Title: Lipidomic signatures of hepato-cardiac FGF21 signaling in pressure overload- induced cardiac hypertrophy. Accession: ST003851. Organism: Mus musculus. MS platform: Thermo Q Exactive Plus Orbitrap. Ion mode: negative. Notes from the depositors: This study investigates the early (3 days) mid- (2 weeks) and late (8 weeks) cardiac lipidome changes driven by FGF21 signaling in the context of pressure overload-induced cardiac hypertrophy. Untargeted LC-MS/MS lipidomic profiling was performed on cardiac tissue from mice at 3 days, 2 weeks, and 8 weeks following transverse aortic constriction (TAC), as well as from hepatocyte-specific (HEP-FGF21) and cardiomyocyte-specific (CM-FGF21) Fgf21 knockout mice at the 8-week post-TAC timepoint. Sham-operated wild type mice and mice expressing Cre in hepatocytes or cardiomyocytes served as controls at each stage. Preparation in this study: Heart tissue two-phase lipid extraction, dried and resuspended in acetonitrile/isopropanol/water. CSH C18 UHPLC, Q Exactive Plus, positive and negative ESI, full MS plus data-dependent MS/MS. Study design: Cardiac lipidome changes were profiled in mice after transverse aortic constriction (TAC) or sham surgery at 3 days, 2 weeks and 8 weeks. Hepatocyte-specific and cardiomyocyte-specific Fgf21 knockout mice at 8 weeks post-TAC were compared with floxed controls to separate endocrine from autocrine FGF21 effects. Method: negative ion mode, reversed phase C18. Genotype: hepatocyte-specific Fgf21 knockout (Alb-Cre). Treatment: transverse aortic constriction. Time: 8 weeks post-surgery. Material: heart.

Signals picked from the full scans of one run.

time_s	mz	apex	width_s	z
929	323.0139	1.3e5	244	-
929	199.8503	1.2e5	18	-
929	455.0145	8.0e4	245	-
929	401.0427	7.3e4	22	-
929	421.0121	7.3e4	104	-
929	162.8873	6.8e4	12	-
929	235.9306	6.6e4	11	-
929	347.0142	6.5e4	65	-
929	537.0184	5.9e4	65	-
929	295.0014	5.9e4	10	-
929	685.0516	5.7e4	23	-
930	160.8851	1.6e5	7	-
930	157.8841	1.4e5	22	-
930	569.0246	7.4e4	52	-
930	298.9963	6.0e4	17	-
930	435.0079	5.9e4	15	-
931	158.8919	2.7e5	10	-
932	327.1916	6.6e4	31	-
932	633.0584	6.0e4	4	-
933	1425.9818	2.1e5	7	1
933	230.9882	6.3e4	9	-
934	573.0374	5.8e4	13	-
934	423.0084	6.5e4	114	-
935	175.0867	7.4e4	117	-
936	262.9952	8.6e4	163	-
936	725.4957	7.1e4	6	2
936	625.0503	6.9e4	240	-
936	353.0048	6.7e4	72	-
936	206.9879	6.6e4	45	-
936	255.0260	6.3e4	3	-
936	577.0493	6.2e4	5	-
936	565.0493	6.0e4	38	-
937	1478.0128	3.7e5	8	1
937	413.0062	6.0e4	9	-
937	655.0416	5.8e4	21	-
938	220.9838	8.8e4	42	-
938	308.9982	7.7e4	130	-
938	1481.0239	6.1e4	7	-
939	224.9981	7.1e4	39	-
939	533.0065	6.0e4	4	-
